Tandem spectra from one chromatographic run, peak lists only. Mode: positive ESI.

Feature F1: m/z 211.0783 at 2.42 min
86.0691,7%
98.0299,1%
113.0346,1%
114.0550,4%
127.0497,1%
137.0271,1%
138.0848,4%
153.0174,1%
154.0249,10%
155.0329,1%
155.1045,3%
156.1090,1%
166.0714,1%
183.0910,8%
184.0912,1%
194.0571,1%
211.0780,100%

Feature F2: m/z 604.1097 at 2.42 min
116.0334,9%
136.0330,26%
137.0347,3%
169.0806,22%
197.0671,13%
201.0604,3%
227.0312,17%
229.0463,4%
233.0557,14%
245.0371,4%
261.0417,14%
326.0696,8%
360.0796,12%
441.0967,8%
461.0968,4%
489.0828,40%
490.0844,10%
604.1094,100%

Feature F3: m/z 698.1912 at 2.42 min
143.0726,10%
171.0584,10%
183.0924,56%
211.0779,34%
215.0705,9%
217.0507,51%
268.0810,12%
294.0891,13%
312.0940,55%
313.0965,7%
318.0666,26%
381.1327,10%
383.1107,8%
482.1476,86%
483.1501,20%
528.1387,100%
529.1414,28%
698.1912,40%

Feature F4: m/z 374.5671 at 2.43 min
84.0167,6%
84.0532,7%
102.0216,8%
104.0184,8%
120.0415,6%
129.0599,7%
130.0438,6%
147.0645,14%
167.0271,62%
168.0295,5%
185.0315,32%
215.0150,11%
217.0634,18%
226.0803,8%
233.0198,41%
243.0009,5%
244.0862,100%
245.0686,13%

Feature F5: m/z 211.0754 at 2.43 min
86.0679,16%
87.0704,1%
98.0278,6%
113.0342,1%
114.0547,4%
127.0450,1%
138.0827,7%
153.0176,1%
154.0234,13%
155.0285,2%
155.1038,4%
166.0702,1%
183.0899,11%
184.0929,1%
194.0542,1%
211.0751,100%

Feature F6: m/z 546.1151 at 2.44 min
86.0676,4%
116.0327,18%
120.0406,4%
136.0313,27%
143.0714,10%
171.0564,8%
215.0695,9%
233.0531,47%
234.0547,6%
261.0384,82%
262.0422,13%
268.0785,15%
279.0435,12%
376.0647,100%
377.0671,21%
403.1049,4%
431.0902,6%
546.1184,4%

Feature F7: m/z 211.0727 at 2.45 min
86.0669,11%
98.0266,3%
114.0524,2%
127.0439,1%
138.0804,4%
139.0834,1%
153.0132,1%
154.0215,7%
155.0256,1%
155.1020,2%
183.0871,10%
184.0914,1%
194.0515,1%
195.0265,2%
211.0730,100%

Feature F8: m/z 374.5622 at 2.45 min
84.0148,9%
84.0521,12%
86.0667,10%
102.0195,10%
104.0162,11%
116.0308,11%
129.0572,9%
147.0622,18%
167.0249,65%
168.0275,9%
185.0297,33%
215.0119,13%
217.0592,21%
226.0792,10%
233.0163,41%
244.0830,100%
245.0545,13%
245.0818,11%

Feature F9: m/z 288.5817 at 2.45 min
83.0322,3%
86.0670,26%
87.0692,2%
93.0134,3%
95.0273,3%
110.0334,100%
111.0353,5%
116.0306,78%
138.0186,3%
161.0545,3%
178.0735,22%
206.0578,2%
223.0808,45%
224.0827,5%
251.0661,52%
252.0693,6%

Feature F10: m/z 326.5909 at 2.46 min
84.0145,6%
86.0658,34%
115.0446,3%
130.0036,14%
147.0245,22%
169.0740,22%
183.0849,3%
185.0997,43%
186.1027,4%
191.0802,4%
197.0596,15%
198.0575,2%
211.0704,4%
213.0850,18%
227.0230,17%
244.0437,100%
245.0466,9%
310.1033,14%

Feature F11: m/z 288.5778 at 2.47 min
83.0310,3%
86.0658,25%
95.0267,3%
110.0322,100%
111.0347,5%
116.0295,81%
117.0320,4%
138.0180,5%
161.0526,4%
178.0711,22%
179.0741,3%
183.0845,3%
206.0569,3%
223.0774,42%
224.0806,4%
251.0625,43%
252.0650,5%

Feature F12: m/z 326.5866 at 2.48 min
84.0138,6%
86.0648,34%
101.0332,3%
115.0443,3%
130.0021,13%
147.0230,23%
169.0723,22%
185.0977,42%
186.1011,4%
191.0775,4%
197.0566,17%
211.0665,4%
213.0827,16%
214.0856,2%
227.0201,18%
244.0409,100%
245.0439,10%
310.1002,14%

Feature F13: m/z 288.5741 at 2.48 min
83.0299,3%
86.0649,22%
93.0102,2%
95.0255,3%
110.0307,100%
111.0326,5%
116.0280,71%
117.0306,4%
138.0159,4%
161.0507,3%
178.0691,25%
179.0714,2%
183.0826,3%
206.0541,3%
223.0746,39%
224.0775,4%
251.0592,44%
252.0623,5%

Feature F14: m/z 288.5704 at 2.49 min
83.0289,2%
86.0637,28%
93.0089,2%
95.0240,2%
110.0294,100%
111.0319,5%
116.0266,86%
117.0293,5%
138.0136,4%
161.0481,4%
178.0668,20%
183.0802,3%
206.0511,3%
211.0656,2%
223.0718,47%
224.0742,6%
251.0560,60%
252.0585,7%

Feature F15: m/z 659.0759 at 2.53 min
120.0322,6%
141.0452,3%
143.0605,3%
169.0293,3%
171.0443,6%
217.0464,20%
218.0483,3%
245.0154,100%
246.0183,11%
268.0573,10%
387.0838,9%
392.0248,3%
415.0678,15%
416.0703,4%
489.0383,58%
490.0414,15%
560.0478,5%
659.0761,24%

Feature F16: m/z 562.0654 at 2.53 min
86.0620,3%
104.0103,14%
130.0337,9%
141.0091,3%
175.0375,7%
185.0179,9%
203.0210,9%
226.0270,3%
229.0629,100%
230.0230,2%
230.0657,12%
316.0056,7%
334.0105,2%
360.0493,13%
361.0533,2%
562.0625,3%

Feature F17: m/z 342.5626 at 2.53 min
86.0614,100%
133.0078,14%
142.0638,16%
183.0775,8%
185.0905,39%
199.1006,15%
211.0597,7%
213.0016,39%
213.0728,19%
214.0611,7%
215.0527,28%
227.0821,8%
229.0627,33%
230.0210,39%
231.0386,13%
231.0785,9%
243.0359,78%
244.0382,7%

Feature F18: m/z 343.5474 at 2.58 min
86.0566,17%
112.0353,13%
116.0174,10%
120.0253,11%
127.0282,11%
142.0332,42%
155.0111,9%
156.0232,15%
157.0369,8%
169.0314,20%
183.0645,7%
186.0509,19%
197.0134,9%
214.0326,31%
217.0347,7%
229.0509,100%
230.0536,9%
311.0427,11%

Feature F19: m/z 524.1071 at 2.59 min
86.0568,11%
116.0176,25%
169.0567,66%
170.0601,7%
185.0807,18%
197.0390,100%
198.0417,10%
213.0626,20%
215.0420,7%
310.0720,37%
311.0742,7%
312.0506,91%
313.0528,16%
381.1140,9%
409.0964,24%
410.0980,5%
425.0829,5%
524.1005,7%

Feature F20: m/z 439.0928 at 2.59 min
86.0570,35%
98.0147,5%
116.0180,22%
125.9978,3%
183.0658,51%
184.0681,6%
211.0482,100%
212.0517,11%
215.0420,2%
229.0510,37%
230.0537,4%
296.0995,4%
324.0815,55%
325.0845,9%
326.0596,39%
327.0612,5%
439.0930,71%

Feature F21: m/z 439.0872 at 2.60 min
86.0559,30%
98.0136,3%
116.0160,17%
125.9965,3%
183.0638,44%
184.0662,4%
211.0458,100%
212.0479,11%
229.0479,34%
230.0521,3%
296.0955,4%
324.0773,52%
325.0802,10%
326.0556,33%
327.0587,5%
439.0879,68%

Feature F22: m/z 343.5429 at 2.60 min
86.0556,12%
112.0331,18%
116.0164,20%
120.0229,7%
127.0272,12%
132.0402,9%
142.0314,23%
155.0093,9%
156.0223,14%
169.0289,18%
185.0779,6%
186.0486,18%
214.0297,33%
217.0316,11%
229.0483,100%
230.0510,7%
251.0336,8%
311.0376,7%

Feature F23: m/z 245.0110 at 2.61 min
98.0121,13%
103.0030,2%
120.0231,64%
121.0253,4%
130.9858,1%
148.0051,1%
152.9941,6%
153.9998,48%
155.0020,3%
172.0294,6%
217.0300,11%
245.0108,100%

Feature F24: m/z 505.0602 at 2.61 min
86.0549,5%
136.0102,18%
226.0109,3%
229.0454,100%
230.0042,13%
230.0484,11%
249.0404,11%
277.0227,4%

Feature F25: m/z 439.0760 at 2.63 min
86.0538,41%
98.0111,6%
110.0160,4%
116.0126,27%
125.9920,4%
183.0591,55%
184.0612,7%
211.0401,100%
212.0436,12%
213.0533,6%
229.0424,41%
230.0448,4%
296.0879,5%
324.0692,54%
325.0735,12%
326.0475,40%
327.0479,5%
439.0753,77%

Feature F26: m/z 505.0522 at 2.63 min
86.0533,12%
110.0161,3%
120.0219,3%
136.0084,24%
137.0110,2%
183.0584,2%
197.0305,3%
198.0306,2%
212.9814,3%
226.0064,6%
229.0419,100%
230.0008,29%
230.0455,12%
231.0023,3%
249.0370,11%
277.0184,5%
325.0262,2%
468.0146,2%

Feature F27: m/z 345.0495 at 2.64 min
86.0535,28%
110.0160,100%
111.0191,7%
116.0123,41%
137.9980,7%
165.9788,10%
178.0452,33%
179.0463,4%
183.0581,6%
206.0261,5%
217.0437,8%
223.0438,45%
224.0462,6%
229.0408,59%
230.0427,5%
234.0068,7%
251.0249,79%
252.0278,10%

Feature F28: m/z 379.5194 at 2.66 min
84.0022,23%
102.0040,49%
118.0272,100%
120.0205,51%
141.0316,15%
143.0463,65%
169.0149,13%
171.0280,45%
183.0222,16%
199.0093,29%
217.0261,85%
218.0283,15%
226.9902,55%
229.0045,34%
245.0065,81%
268.0328,51%
326.0091,21%
344.0114,64%

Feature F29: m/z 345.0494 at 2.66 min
86.0534,21%
110.0161,100%
111.0190,4%
116.0125,25%
137.9957,5%
165.9778,7%
178.0453,35%
179.0467,5%
183.0584,4%
206.0256,4%
217.0428,4%
223.0444,47%
224.0473,6%
229.0403,54%
230.0440,5%
234.0078,5%
251.0253,66%
252.0262,8%

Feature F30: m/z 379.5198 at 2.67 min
84.0023,23%
102.0040,64%
118.0272,100%
120.0200,39%
143.0466,56%
169.0138,14%
171.0281,45%
199.0085,26%
217.0258,75%
226.9907,71%
229.0059,37%
229.0421,18%
245.0063,67%
268.0335,55%
316.0093,14%
326.0119,20%
344.0104,82%
345.0160,15%

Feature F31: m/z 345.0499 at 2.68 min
86.0532,33%
110.0162,100%
116.0122,41%
137.9986,7%
165.9803,11%
178.0455,25%
183.0608,8%
206.0272,4%
211.0379,4%
217.0417,7%
223.0451,58%
224.0463,8%
227.0615,7%
229.0418,75%
230.0431,7%
244.0062,4%
251.0256,90%
252.0294,10%

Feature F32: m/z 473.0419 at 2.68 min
86.0530,3%
116.0133,2%
120.0210,8%
183.0587,2%
217.0266,17%
218.0286,3%
229.0411,100%
230.0441,12%
245.0076,13%
263.0078,3%
376.0371,7%
473.0415,7%

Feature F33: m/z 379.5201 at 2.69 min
84.0025,34%
86.0539,16%
102.0043,46%
116.0137,16%
118.0270,90%
120.0195,53%
141.0315,18%
143.0464,52%
171.0286,62%
183.0220,16%
199.0074,23%
217.0254,100%
226.9904,77%
229.0025,50%
245.0081,81%
247.0049,14%
268.0331,66%
344.0113,84%

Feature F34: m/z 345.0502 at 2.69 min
86.0535,26%
110.0165,100%
111.0154,4%
114.0356,6%
116.0120,36%
165.9808,8%
178.0449,37%
179.0440,4%
183.0571,9%
217.0432,6%
223.0448,50%
224.0510,6%
227.0618,7%
229.0417,53%
234.0107,5%
251.0260,65%
252.0289,6%
255.0404,8%

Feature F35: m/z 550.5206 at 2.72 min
120.0217,4%
127.0235,4%
132.9944,4%
136.0082,23%
155.0043,15%
183.0587,8%
212.9821,9%
217.0257,12%
230.0000,100%
231.0024,10%
235.0278,15%
245.0074,8%
252.0079,3%
263.0083,9%
337.0568,13%
365.0386,17%
366.0404,4%
399.0060,4%

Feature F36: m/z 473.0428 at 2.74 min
86.0521,8%
110.0176,2%
116.0137,10%
120.0208,7%
136.0086,4%
183.0615,3%
183.9846,2%
215.0342,3%
217.0255,12%
229.0412,100%
230.0443,9%
245.0086,13%
246.0047,3%
247.0202,2%
263.0155,2%
376.0377,8%
399.0119,3%
473.0447,5%

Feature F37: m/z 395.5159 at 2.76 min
86.0546,30%
91.0089,15%
110.0166,20%
116.0120,20%
118.9910,14%
120.0208,46%
136.0086,100%
145.0049,13%
156.0032,11%
169.0476,13%
197.0340,14%
202.9834,11%
217.0259,30%
229.0421,47%
233.0155,16%
245.0079,32%
260.9951,16%
302.0020,13%

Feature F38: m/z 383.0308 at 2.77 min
86.0541,30%
110.0154,8%
116.0132,100%
117.0174,11%
129.9897,6%
134.0021,11%
136.0144,12%
197.0311,7%
226.0126,9%
229.0445,12%
244.0065,8%
253.0167,8%
255.0355,25%
275.0132,10%
299.0038,31%
300.0098,6%
323.0637,10%
381.0288,6%

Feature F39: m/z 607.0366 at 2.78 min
86.0540,10%
120.0213,6%
132.9940,5%
136.0084,19%
155.0048,13%
183.0606,9%
185.0720,12%
212.9815,10%
213.0538,12%
217.0263,10%
230.0011,100%
231.0027,14%
245.0079,8%
287.0096,7%
337.0547,7%
365.0381,10%
376.0421,5%
594.0370,6%

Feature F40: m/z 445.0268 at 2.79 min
86.0538,9%
120.0217,10%
127.0238,11%
136.0087,100%
137.0109,9%
155.0057,19%
217.0276,23%
229.0425,71%
230.0464,11%
235.0292,69%
236.0298,10%
245.0082,24%
263.0099,19%
286.0359,16%
383.0423,65%
384.0443,12%
399.0066,40%
400.0101,7%

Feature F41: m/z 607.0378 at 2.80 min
86.0545,16%
120.0205,14%
127.0230,9%
136.0090,28%
155.0051,22%
183.0597,22%
185.0744,14%
212.9837,14%
213.0538,20%
217.0269,16%
230.0016,100%
231.0040,17%
231.0478,8%
245.0085,9%
259.0292,19%
287.0096,18%
337.0641,10%
594.0381,9%

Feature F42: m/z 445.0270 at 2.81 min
86.0541,7%
120.0219,8%
127.0245,14%
136.0089,100%
137.0111,9%
155.0061,16%
217.0274,22%
229.0423,55%
230.0438,8%
235.0284,51%
236.0323,8%
245.0089,21%
263.0102,15%
286.0363,11%
383.0420,51%
384.0451,13%
399.0076,30%
400.0126,6%

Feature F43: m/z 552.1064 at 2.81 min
86.0538,17%
98.0119,5%
116.0147,4%
136.0079,6%
155.0050,4%
183.0592,28%
211.0407,33%
212.0414,4%
217.0277,4%
229.0422,100%
230.0002,18%
230.0460,14%
235.0255,4%
324.0699,32%
342.0721,13%
421.0760,5%
439.0783,11%
552.1064,78%

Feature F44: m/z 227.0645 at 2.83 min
86.0534,95%
87.0578,9%
112.9794,3%
114.0362,3%
116.0089,4%
126.0269,4%
141.9928,5%
154.0852,18%
155.0930,3%
180.0310,3%
182.0633,33%
183.0668,6%
186.0092,4%
187.9847,3%
199.0458,3%
199.0838,28%
214.0223,5%
227.0636,100%

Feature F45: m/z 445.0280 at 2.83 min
86.0542,9%
116.0137,8%
127.0228,9%
136.0088,100%
137.0110,8%
155.0063,17%
217.0271,24%
229.0426,70%
230.0461,9%
235.0300,72%
236.0312,12%
245.0092,28%
263.0102,23%
286.0367,15%
383.0421,75%
384.0453,14%
399.0083,34%
400.0107,10%

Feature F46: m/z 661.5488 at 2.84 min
84.0028,7%
86.0542,16%
120.0215,11%
169.0509,10%
171.0310,7%
197.0310,8%
199.0112,12%
217.0286,9%
229.0430,8%
230.0011,7%
244.9947,100%
245.9971,12%
298.0306,16%
342.0140,7%
397.0515,12%
496.0692,15%
583.0406,13%
584.0483,6%

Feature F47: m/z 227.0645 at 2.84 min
81.0289,2%
86.0541,69%
87.0584,2%
98.0471,2%
112.0572,2%
114.0351,12%
154.0841,16%
155.0852,4%
170.0246,3%
171.0328,2%
181.0094,3%
182.0676,15%
196.9721,2%
199.0847,7%
200.0703,3%
210.0166,2%
211.0022,4%
227.0646,100%

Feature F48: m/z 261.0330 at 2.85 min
86.0538,18%
87.0587,2%
91.0100,3%
113.9866,3%
114.0354,4%
120.0219,93%
121.0259,8%
132.0161,3%
148.0049,3%
170.0254,4%
188.0518,13%
189.0559,2%
216.0320,10%
233.0516,27%
234.0565,3%
261.0323,100%

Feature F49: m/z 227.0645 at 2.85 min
86.0544,59%
89.0136,5%
98.0471,5%
114.0347,17%
115.0652,3%
122.0387,3%
123.0207,4%
123.9771,3%
138.9478,4%
154.0813,18%
179.9625,3%
182.0638,30%
183.0685,7%
184.0075,3%
199.0826,20%
200.0860,4%
211.0004,5%
227.0652,100%

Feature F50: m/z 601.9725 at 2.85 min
116.0138,64%
120.0228,24%
144.0315,15%
159.9700,17%
166.9997,35%
217.0281,95%
229.0417,20%
230.0005,21%
245.0082,55%
246.0105,17%
263.0125,21%
339.9679,59%
340.9705,14%
360.0168,100%
361.0169,20%
458.9824,52%
459.9856,14%
486.9654,22%

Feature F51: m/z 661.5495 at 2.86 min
86.0547,18%
101.0200,11%
120.0206,12%
147.9868,11%
169.0505,13%
192.0212,14%
197.0336,12%
199.0119,15%
211.0378,11%
229.0421,24%
230.0016,16%
244.0080,16%
244.9936,100%
245.9936,13%
298.0322,19%
397.0500,14%
496.0719,16%
583.0436,12%

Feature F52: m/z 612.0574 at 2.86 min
86.0543,18%
120.0213,20%
169.0514,15%
171.0655,33%
173.9816,72%
197.0322,18%
199.0118,17%
199.0474,69%
217.0272,18%
226.9932,31%
244.9953,100%
259.0298,33%
287.0112,76%
296.0535,18%
298.0669,21%
342.0157,20%
344.0148,84%
583.0405,40%

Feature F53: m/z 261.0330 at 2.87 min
85.0013,2%
86.0538,28%
91.0127,4%
102.9995,4%
112.9785,6%
113.9875,3%
114.0355,6%
120.0225,100%
130.0012,5%
132.0169,7%
142.0040,4%
146.0277,3%
148.0044,6%
188.0502,27%
216.0334,10%
233.0536,25%
234.0545,3%
261.0330,70%

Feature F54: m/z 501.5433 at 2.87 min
86.0537,41%
120.0215,14%
127.0233,13%
136.0092,52%
155.0067,22%
185.0746,69%
186.0761,9%
213.0563,38%
217.0271,28%
229.0429,100%
230.0462,12%
233.0132,9%
245.0084,24%
286.0373,22%
376.0412,10%
383.0430,51%
384.0440,14%
399.0087,22%

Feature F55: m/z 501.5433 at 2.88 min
86.0544,39%
120.0220,24%
127.0251,10%
136.0095,62%
155.0065,28%
183.0603,10%
185.0748,73%
213.0585,52%
217.0279,31%
229.0441,100%
230.0477,13%
245.0086,27%
260.9993,13%
286.0385,16%
376.0368,9%
383.0430,57%
384.0456,11%
399.0072,20%

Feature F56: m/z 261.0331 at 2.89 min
84.0046,5%
86.0536,15%
87.0570,7%
98.0127,5%
106.9918,8%
112.9770,6%
120.0209,60%
121.0247,8%
130.0015,8%
136.0115,6%
148.0054,8%
188.0470,22%
190.0248,6%
196.9190,6%
216.0287,9%
233.0567,27%
234.0483,7%
261.0331,100%

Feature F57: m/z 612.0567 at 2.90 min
86.0537,13%
120.0211,14%
169.0520,15%
171.0654,26%
173.9817,100%
195.0188,16%
197.0328,12%
199.0467,34%
217.0299,14%
226.9903,16%
229.0438,12%
230.0016,16%
244.9942,35%
259.0292,34%
287.0114,70%
342.0146,22%
344.0135,41%
583.0392,20%

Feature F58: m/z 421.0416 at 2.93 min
136.0335,3%
151.0495,68%
152.0517,7%
169.0532,3%
179.0312,20%
207.0128,100%
208.0160,10%
215.0349,69%
216.0376,6%

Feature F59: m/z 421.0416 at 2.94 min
116.0141,2%
151.0500,80%
152.0523,10%
179.0313,17%
207.0130,100%
208.0153,10%
215.0000,2%
215.0347,68%
216.0394,6%

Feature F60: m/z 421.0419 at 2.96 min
86.0539,5%
95.0139,6%
116.0127,8%
120.0212,6%
151.0498,69%
152.0504,8%
169.0493,4%
179.0314,19%
180.0331,5%
207.0126,100%
208.0146,12%
215.0355,81%
216.0386,6%
217.0400,4%
229.0404,6%
244.0271,7%
245.0294,4%
272.0111,5%

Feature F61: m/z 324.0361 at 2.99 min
121.0171,3%
123.0329,3%
137.0043,12%
138.0108,2%
150.0065,9%
151.0150,5%
151.0500,12%
152.0209,5%
164.0141,4%
167.0370,4%
177.9879,3%
179.0323,36%
180.0368,2%
181.0471,2%
207.0131,24%
208.0156,5%
295.0145,2%
324.0362,100%

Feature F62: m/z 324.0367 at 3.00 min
121.0183,5%
123.0332,2%
136.0345,2%
137.0035,13%
138.0116,4%
150.0084,8%
151.0130,5%
151.0501,12%
152.0191,2%
152.0483,2%
164.0119,2%
167.0343,2%
177.9870,6%
179.0314,32%
194.0369,2%
207.0132,23%
278.0500,2%
324.0366,100%

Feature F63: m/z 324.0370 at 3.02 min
117.0014,5%
120.0221,8%
121.0122,7%
132.0105,5%
137.0034,10%
138.0193,5%
150.0092,5%
151.0116,12%
151.0499,17%
177.9962,20%
178.9859,4%
179.0319,37%
181.0488,6%
207.0150,21%
269.9830,5%
292.9753,15%
301.9715,4%
324.0354,100%

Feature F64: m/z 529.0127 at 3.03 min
86.0545,2%
130.0020,28%
131.0043,3%
157.9823,3%
199.0271,2%
209.0085,2%
227.0090,67%
228.0115,8%
229.0450,21%
230.0482,3%
254.9905,100%
255.9936,14%
282.9723,49%
283.9749,7%
379.9775,12%

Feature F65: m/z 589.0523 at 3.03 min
116.0116,5%
132.9764,6%
150.9777,30%
151.9599,8%
162.9728,20%
183.9880,28%
184.9876,5%
219.0086,22%
229.0451,25%
236.0264,48%
237.0098,8%
244.9957,10%
264.0080,30%
265.0105,8%
318.9943,7%
326.0523,100%
327.0561,19%
346.9771,6%

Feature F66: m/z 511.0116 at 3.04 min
86.0558,3%
116.0140,4%
130.0025,29%
131.0070,3%
199.0543,2%
227.0093,49%
228.0095,4%
229.0463,28%
230.0481,3%
244.9992,11%
254.9911,100%
255.9948,18%
282.9724,43%
283.9735,7%
342.0193,2%
379.9800,8%
380.9805,3%

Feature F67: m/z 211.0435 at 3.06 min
86.0539,9%
98.0125,15%
110.0093,3%
113.0546,3%
124.0203,3%
140.0754,4%
151.0411,5%
153.9969,10%
155.0059,4%
157.8613,4%
167.0371,3%
167.9794,4%
180.0613,3%
181.0468,3%
183.0618,11%
191.0563,4%
209.0270,4%
211.0418,100%

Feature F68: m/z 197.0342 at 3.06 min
84.9389,3%
86.0535,7%
98.0131,6%
100.0124,2%
120.0144,3%
123.0289,4%
124.0529,7%
149.0395,4%
152.0348,3%
153.0003,3%
153.0253,2%
154.0104,9%
157.9887,5%
169.0531,15%
170.0591,4%
178.0384,2%
179.0357,3%
197.0347,100%

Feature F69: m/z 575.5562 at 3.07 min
84.0046,35%
86.0561,33%
98.0502,41%
120.0229,48%
126.0289,38%
183.0618,55%
215.0437,44%
217.0318,46%
225.0544,45%
229.0053,34%
229.0477,46%
230.0064,33%
245.0042,41%
247.0273,40%
326.0155,37%
340.0513,48%
342.0227,36%
344.0167,100%

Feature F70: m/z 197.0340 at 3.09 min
85.0290,4%
98.0080,5%
100.0162,4%
104.9791,3%
121.0218,3%
123.0264,7%
124.0359,3%
124.0514,8%
136.0290,5%
140.0237,3%
141.0346,4%
141.0713,8%
142.0726,4%
149.0342,20%
154.0035,3%
169.0522,6%
178.0260,3%
197.0336,100%

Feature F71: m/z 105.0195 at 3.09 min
79.0164,14%
103.0020,14%
105.0182,100%

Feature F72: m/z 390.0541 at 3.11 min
86.0551,6%
105.0189,8%
117.0003,5%
120.0224,20%
130.0015,8%
132.0178,40%
133.0220,5%
143.0176,5%
188.0538,87%
189.0560,16%
217.0666,7%
231.0374,5%
245.0485,25%
273.0300,37%
274.0321,6%
277.0228,100%
278.0267,12%
390.0543,53%

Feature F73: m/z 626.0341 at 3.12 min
116.0153,15%
159.9749,11%
177.9761,60%
183.0621,47%
187.9563,11%
205.9578,52%
211.0442,53%
212.0468,7%
229.0472,14%
273.0055,100%
274.0098,16%
300.9873,64%
301.9910,8%
326.0538,73%
327.0559,13%
397.9944,62%
398.9972,13%
511.0235,10%

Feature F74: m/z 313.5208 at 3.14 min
86.0557,28%
116.0160,78%
131.9939,8%
159.9743,16%
177.9768,91%
178.9822,6%
183.0639,5%
186.0054,4%
187.9525,8%
204.9713,4%
205.9585,56%
206.9619,5%
230.9804,6%
255.0058,7%
273.0055,100%
274.0066,13%
300.9869,70%
301.9907,7%

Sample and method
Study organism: Escherichia coli
Instrument: maXis 4G
Preparation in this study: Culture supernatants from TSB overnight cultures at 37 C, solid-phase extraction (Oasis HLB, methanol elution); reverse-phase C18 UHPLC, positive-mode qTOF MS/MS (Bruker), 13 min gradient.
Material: culture supernatant
Extract: solid-phase extraction, methanol eluate
Medium: tryptic soy broth
Dataset: AMG Bloom Attack
Repository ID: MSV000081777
